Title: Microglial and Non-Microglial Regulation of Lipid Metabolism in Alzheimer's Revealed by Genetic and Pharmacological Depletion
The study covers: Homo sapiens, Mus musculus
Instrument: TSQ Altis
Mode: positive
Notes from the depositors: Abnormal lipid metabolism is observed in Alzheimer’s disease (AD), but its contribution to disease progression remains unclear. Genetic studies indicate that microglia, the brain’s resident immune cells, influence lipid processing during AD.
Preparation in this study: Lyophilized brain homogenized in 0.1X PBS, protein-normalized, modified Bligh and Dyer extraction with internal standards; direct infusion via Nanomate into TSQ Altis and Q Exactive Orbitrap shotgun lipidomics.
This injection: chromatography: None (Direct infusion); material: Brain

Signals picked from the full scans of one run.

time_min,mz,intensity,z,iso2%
0.16,687.0,5.0e5,-,-
0.16,688.7,4.7e5,-,-
0.17,736.8,6.2e5,-,-
0.17,732.8,5.0e5,-,-
0.18,605.0,9.7e5,-,-
0.18,775.0,8.6e5,-,-
0.18,932.6,5.0e5,-,-
0.18,522.5,4.8e5,-,-
0.18,910.7,4.7e5,-,-
0.18,606.7,6.6e5,-,-
0.18,687.3,5.9e5,-,-
0.18,623.9,5.2e5,-,-
0.18,727.1,4.7e5,-,-
0.19,582.8,7.2e5,-,-
0.19,670.8,5.0e5,-,-
0.19,897.1,4.9e5,-,-
0.19,688.3,4.9e5,-,-
0.19,925.7,4.6e5,-,-
0.20,667.1,5.2e5,-,-
0.21,715.5,8.0e5,-,-
0.21,793.7,6.6e5,-,-
0.21,630.7,6.0e5,-,-
0.21,685.1,5.8e5,-,-
0.21,935.9,5.8e5,1,-
0.21,724.9,5.4e5,-,-
0.21,638.0,5.1e5,-,-
0.21,642.9,4.7e5,-,-
0.21,748.7,4.6e5,-,-
0.22,901.6,4.7e5,-,-
0.22,717.0,4.6e5,-,-
0.22,968.9,4.6e5,-,-
0.23,672.8,6.4e5,-,-
0.23,780.9,6.4e5,-,-
0.23,623.2,5.1e5,-,-
0.23,894.9,5.0e5,-,-
0.23,819.9,6.5e5,-,-
0.23,667.5,4.9e5,-,-
0.24,599.4,9.4e5,-,-
0.24,615.1,9.3e5,-,-
0.24,880.7,7.5e5,-,-
0.24,566.5,7.3e5,-,-
0.24,717.7,5.9e5,-,-
0.24,882.2,5.4e5,-,-
0.24,801.9,4.9e5,-,-
0.25,855.0,6.2e5,-,-
0.25,641.7,6.1e5,-,-
0.25,858.5,5.9e5,-,-
0.25,857.2,5.6e5,-,-
0.25,758.2,5.5e5,-,-
0.25,579.0,5.3e5,-,-
0.25,856.4,5.1e5,-,-
0.25,622.2,4.9e5,-,-
0.25,609.6,4.7e5,-,-
0.26,625.5,5.9e5,-,-
0.26,803.2,5.2e5,-,-
0.26,805.0,5.0e5,-,-
0.26,663.9,4.6e5,-,-
0.27,676.6,6.2e5,-,-
0.27,687.7,5.8e5,-,-
0.27,944.1,5.7e5,-,-
0.28,874.2,5.6e5,-,-
0.28,845.7,5.4e5,-,-
0.28,599.7,9.8e5,-,-
0.28,848.5,9.8e5,-,-
0.28,909.4,5.4e5,-,-
0.28,758.8,5.3e5,-,-
0.28,610.2,5.1e5,-,-
0.28,844.0,4.9e5,-,-
0.28,871.8,4.8e5,-,-
0.28,844.9,4.7e5,-,-
0.28,856.0,4.6e5,-,-
0.29,583.1,1.0e6,-,-
0.29,650.4,6.0e5,-,-
0.29,786.8,5.7e5,-,-
0.29,887.5,5.0e5,-,-
0.29,905.1,4.6e5,-,-
0.30,711.1,8.7e5,1,-
0.30,752.7,7.0e5,-,-
0.30,810.4,6.0e5,-,-
0.30,888.3,5.6e5,-,-
0.30,507.6,5.4e5,-,-
0.30,826.7,5.3e5,-,-
0.30,886.3,4.6e5,-,-
0.31,525.4,1.0e6,-,-
0.31,840.8,6.7e5,-,-
0.31,685.1,5.9e5,-,-
0.31,983.5,4.6e5,1,-
0.32,656.9,6.2e5,-,-
0.32,524.4,5.8e5,-,-
0.32,747.2,5.2e5,-,-
0.32,802.7,5.2e5,-,-
0.32,688.1,5.1e5,-,-
0.32,968.4,5.1e5,1,-
0.32,665.4,4.7e5,-,-
0.32,640.6,4.6e5,-,-
0.32,861.6,4.6e5,-,-
0.33,713.2,5.7e5,-,-
0.33,731.7,5.2e5,-,-
0.33,900.5,5.1e5,-,-
0.33,702.9,5.3e5,-,-
0.33,857.6,5.2e5,-,-
0.33,894.6,5.0e5,-,-
0.33,903.2,4.7e5,-,-
0.34,943.8,8.3e5,-,-
0.34,692.1,7.5e5,-,-
0.34,763.5,5.9e5,-,-
0.34,761.6,5.7e5,-,-
0.34,719.0,4.7e5,-,-
0.34,819.8,4.6e5,-,-
0.35,749.4,1.1e6,-,-
0.35,688.5,5.4e5,-,-
0.35,954.7,4.9e5,-,-
0.35,996.4,4.9e5,1,-
0.36,652.6,8.7e5,-,-
0.36,834.4,6.7e5,-,-
0.36,539.9,5.1e5,-,-
0.36,778.8,5.0e5,-,-
0.36,923.5,4.8e5,-,-
0.36,831.7,4.7e5,-,-
0.37,668.4,9.3e5,-,-
0.37,729.7,5.6e5,-,-
0.37,672.2,5.1e5,-,-
0.37,892.0,5.0e5,-,-
0.37,885.6,4.6e5,-,-
0.38,548.9,9.7e5,-,-
0.38,839.5,7.5e5,-,-
0.38,717.7,7.0e5,-,-
0.38,597.4,6.9e5,-,-
0.38,567.0,6.5e5,-,-
0.38,648.8,5.9e5,-,-
0.38,807.1,5.2e5,-,-
0.39,642.7,6.5e5,-,-
0.39,811.7,6.2e5,-,-
0.39,866.5,5.2e5,-,-
0.39,676.2,4.9e5,-,-
0.39,720.2,4.7e5,-,-
0.39,967.6,4.7e5,-,-
0.40,833.3,6.5e5,-,-
0.40,961.8,5.3e5,-,-
0.40,635.8,5.0e5,-,-
0.40,623.6,4.7e5,-,-
0.41,627.4,1.0e6,-,-
0.41,624.4,9.1e5,-,-
0.41,824.5,6.2e5,-,-
0.41,527.5,5.9e5,-,-
0.41,698.7,5.9e5,-,-
0.41,560.7,5.5e5,-,-
0.41,604.7,4.8e5,-,-
0.41,667.6,4.7e5,-,-
0.42,647.4,1.7e6,-,-
0.42,646.6,1.1e6,-,-
0.42,645.7,6.8e5,-,-
0.42,787.0,5.3e5,-,-
0.42,579.0,5.1e5,-,-
0.42,650.1,4.6e5,-,-
0.43,747.5,9.7e5,-,-
0.43,848.8,5.8e5,-,-
0.43,848.1,4.9e5,-,-
0.43,846.1,4.8e5,-,-
0.43,712.7,4.7e5,-,-
0.43,597.8,4.6e5,-,-
0.43,697.5,1.2e6,-,-
0.43,603.5,7.9e5,-,-
0.43,655.8,5.6e5,-,-
0.43,667.2,5.5e5,-,-
0.43,582.1,4.8e5,-,-
0.43,926.7,4.7e5,-,-
0.43,710.1,4.6e5,-,-
0.44,734.5,9.6e5,-,-
0.44,654.0,7.1e5,-,-
0.44,720.5,6.0e5,-,-
0.44,892.4,5.3e5,-,-
0.44,640.9,5.3e5,-,-
0.44,604.2,5.2e5,-,-
0.44,898.1,4.9e5,-,-
0.44,883.4,4.6e5,-,-
0.45,826.4,8.8e5,1,-
0.45,701.2,6.8e5,-,-
0.45,668.5,5.5e5,-,-
0.46,571.5,3.3e6,1,-
0.46,809.5,7.2e5,-,-
0.46,637.1,6.2e5,-,-
0.46,925.4,4.9e5,-,-
0.46,902.0,4.6e5,-,-
0.47,983.0,9.0e5,-,-
0.47,981.8,6.6e5,-,-
0.47,657.2,6.0e5,-,-
0.47,697.1,5.4e5,-,-
0.47,880.1,4.9e5,-,-
0.47,620.9,4.7e5,-,-
0.48,710.5,7.3e5,-,-
0.48,731.4,5.9e5,-,-
0.48,811.4,5.5e5,-,-
0.48,944.0,5.5e5,-,-
0.48,888.8,5.1e5,-,-
0.48,513.8,4.8e5,-,-
0.48,666.6,4.6e5,-,-
0.48,665.6,4.6e5,-,-
0.49,872.5,7.5e5,1,-
0.49,871.7,6.1e5,-,-
0.49,703.5,5.9e5,-,-
0.49,611.2,5.5e5,-,-
0.49,752.8,5.4e5,-,-
0.49,874.6,5.2e5,-,-
0.49,961.7,5.0e5,-,-
0.49,707.8,4.7e5,-,-
0.49,531.7,4.6e5,-,-
0.49,548.4,6.9e5,-,-
0.49,726.0,4.6e5,-,-
0.50,868.4,7.1e5,-,-
0.50,866.8,6.7e5,-,-
0.50,689.2,5.8e5,-,-
0.50,809.1,5.2e5,-,-
0.50,849.3,5.0e5,-,-
0.50,884.3,4.8e5,-,-
0.50,832.2,4.6e5,-,-
0.51,637.3,9.0e5,-,-
0.51,595.7,7.7e5,-,-
0.51,756.1,5.1e5,-,-
0.51,938.8,5.0e5,-,-
0.52,544.5,1.5e6,-,-
0.52,730.4,9.2e5,-,-
0.52,728.5,7.6e5,-,-
0.52,757.5,6.4e5,-,-
0.52,714.1,5.6e5,-,-
0.52,921.1,4.6e5,-,-
0.53,833.7,6.0e5,-,-
0.53,640.3,5.5e5,-,-
0.53,727.4,5.0e5,-,-
0.54,645.3,7.6e5,-,-
0.54,751.5,6.6e5,-,-
0.54,593.0,6.6e5,-,-
0.54,854.6,6.2e5,-,-
0.54,987.7,5.7e5,-,-
0.54,763.1,5.6e5,-,-
0.54,641.9,5.1e5,-,-
0.54,924.9,5.0e5,-,-
0.54,924.3,5.0e5,-,-
0.54,535.6,4.9e5,-,-
0.54,713.3,8.7e5,-,-
0.54,715.9,6.8e5,-,-
0.54,581.1,6.7e5,-,-
0.54,773.4,6.3e5,-,-
0.54,714.9,6.2e5,-,-
0.54,943.7,5.5e5,-,-
0.54,908.8,4.7e5,-,-
0.55,549.3,8.0e5,-,-
0.55,624.9,6.9e5,-,-
0.55,582.3,6.1e5,-,-
0.55,532.2,6.1e5,-,-
0.55,712.1,6.1e5,-,-
0.55,972.4,5.7e5,-,-
0.55,668.2,5.7e5,-,-
0.55,702.7,5.6e5,-,-
0.55,971.7,5.3e5,-,-
0.55,809.9,4.9e5,-,-
0.56,771.2,6.7e5,-,-
0.56,845.4,4.8e5,-,-
0.56,699.7,4.7e5,-,-
0.56,733.8,4.7e5,-,-
0.57,649.4,1.0e6,-,-
0.57,780.6,8.0e5,-,-
0.57,673.6,6.7e5,-,-
0.57,900.6,5.6e5,-,-
0.57,805.8,5.1e5,-,-
0.57,936.7,4.7e5,-,-
0.57,604.4,4.7e5,-,-
0.58,659.5,7.5e5,-,-
0.58,643.4,7.3e5,-,-
0.58,717.4,7.0e5,-,-
0.58,614.3,6.7e5,-,-
0.58,840.2,6.5e5,-,-
0.58,639.4,6.4e5,-,-
0.58,580.1,5.9e5,-,-
0.58,578.3,5.8e5,-,-
0.58,968.4,5.4e5,-,-
0.58,905.3,5.2e5,-,-
0.58,635.8,4.8e5,-,-
0.58,577.7,4.7e5,-,-
0.59,500.3,8.7e5,-,-
0.59,920.6,5.5e5,-,-
0.59,802.8,5.4e5,-,-
0.59,880.2,5.3e5,-,-
0.59,921.5,5.2e5,-,-
0.59,622.7,5.1e5,-,-
0.59,609.1,4.7e5,-,-
0.59,508.3,1.0e6,-,-
0.59,641.4,8.8e5,-,-
0.59,676.3,8.3e5,-,-
0.59,850.5,7.7e5,-,-
0.59,555.2,6.1e5,-,-
0.59,852.6,6.0e5,-,-
0.59,604.9,5.7e5,-,-
0.59,923.5,5.0e5,-,-
0.59,856.2,4.8e5,-,-
0.60,804.5,1.3e6,-,-
0.60,802.5,8.6e5,-,-
0.60,687.4,6.8e5,-,-
0.60,891.4,4.9e5,-,-
0.60,910.5,4.8e5,-,-
0.61,745.6,1.2e6,-,-
0.61,576.3,8.1e5,-,-
0.61,507.3,7.5e5,-,-
0.61,839.1,6.0e5,-,-
0.61,868.8,5.4e5,-,-
0.61,925.7,4.8e5,-,-
0.62,729.7,5.6e5,-,-
0.62,825.4,5.1e5,-,-
0.62,883.9,4.8e5,-,-
0.63,551.3,1.1e6,1,-
0.63,713.6,1.1e6,-,-
0.63,911.9,7.9e5,1,-
0.63,913.4,7.8e5,1,-
0.63,605.3,7.4e5,-,-
0.63,670.0,6.9e5,-,-
0.63,870.6,6.2e5,-,-
0.63,911.0,5.4e5,-,-
0.63,915.7,5.1e5,-,-
0.63,655.0,5.0e5,-,-
0.63,753.9,4.8e5,-,-
0.63,957.5,4.6e5,-,-
0.64,587.3,1.8e6,-,-
0.64,588.5,1.1e6,-,-
0.64,774.3,8.2e5,-,-
0.64,862.6,6.6e5,1,-
0.64,700.0,6.3e5,-,-
0.64,747.4,6.1e5,-,-
0.64,811.9,6.0e5,-,-
0.64,690.9,5.3e5,-,-
0.64,580.7,5.2e5,-,-
0.64,836.7,5.0e5,-,-
0.64,897.2,4.7e5,-,-
0.64,690.4,6.7e5,-,-
0.64,752.4,6.7e5,-,-
0.64,884.7,5.1e5,-,-
0.64,847.0,4.7e5,-,-
0.65,822.5,7.8e5,-,-
0.65,612.6,6.7e5,-,-
0.65,754.8,6.0e5,-,-
0.65,641.8,5.6e5,-,-
0.65,785.3,5.4e5,-,-
0.65,938.6,5.1e5,-,-
0.65,985.9,4.8e5,-,-
0.66,720.3,6.9e5,-,-
0.66,534.2,6.5e5,-,-
0.66,810.1,6.3e5,-,-
0.66,725.1,6.2e5,-,-
0.66,718.5,5.8e5,-,-
0.66,943.3,5.4e5,-,-
0.66,861.6,5.0e5,-,-
0.66,665.4,5.0e5,-,-
0.66,902.6,5.0e5,-,-
0.67,655.4,1.7e6,-,-
0.67,656.5,1.4e6,-,-
0.67,654.4,6.8e5,-,-
0.67,830.3,6.3e5,-,-
0.67,535.2,6.0e5,-,-
0.67,639.0,5.7e5,-,-
0.67,829.5,5.4e5,-,-
0.67,901.6,5.2e5,-,-
0.67,966.4,4.8e5,-,-
0.68,897.7,7.1e5,1,-
0.68,660.4,5.8e5,-,-
0.68,778.7,5.6e5,-,-
0.69,628.5,8.8e5,-,-
0.69,599.0,8.6e5,-,-
0.69,645.5,7.3e5,-,-
0.69,626.4,6.6e5,-,-
0.69,607.4,5.9e5,-,-
0.69,931.7,5.7e5,-,-
0.69,764.1,5.5e5,-,-
0.69,831.6,5.4e5,-,-
0.69,893.5,5.3e5,-,-
0.69,974.5,4.9e5,-,-
0.69,973.7,4.8e5,-,-
0.69,605.9,4.8e5,-,-
0.69,557.4,1.3e6,-,-
0.69,705.4,1.1e6,-,-
0.69,528.8,7.0e5,-,-
0.69,761.2,6.0e5,-,-
0.69,773.7,6.0e5,-,-
0.69,928.8,5.5e5,-,-
0.69,927.7,5.2e5,-,-
0.70,878.7,7.0e5,1,-
0.70,732.5,6.7e5,-,-
0.70,698.9,5.2e5,-,-
0.71,505.2,1.1e6,-,-
0.71,599.7,1.1e6,-,-
0.71,587.5,1.1e6,-,-
0.71,687.6,9.6e5,-,-
0.71,688.5,7.4e5,-,-
0.71,702.1,5.2e5,-,-
0.71,504.2,5.1e5,-,-
0.71,635.1,4.9e5,-,-
0.71,881.3,4.7e5,-,-
0.72,512.3,1.3e6,-,-
0.72,745.2,6.5e5,-,-
0.72,730.9,6.1e5,-,-
0.72,962.7,5.1e5,-,-
0.72,747.9,5.0e5,-,-
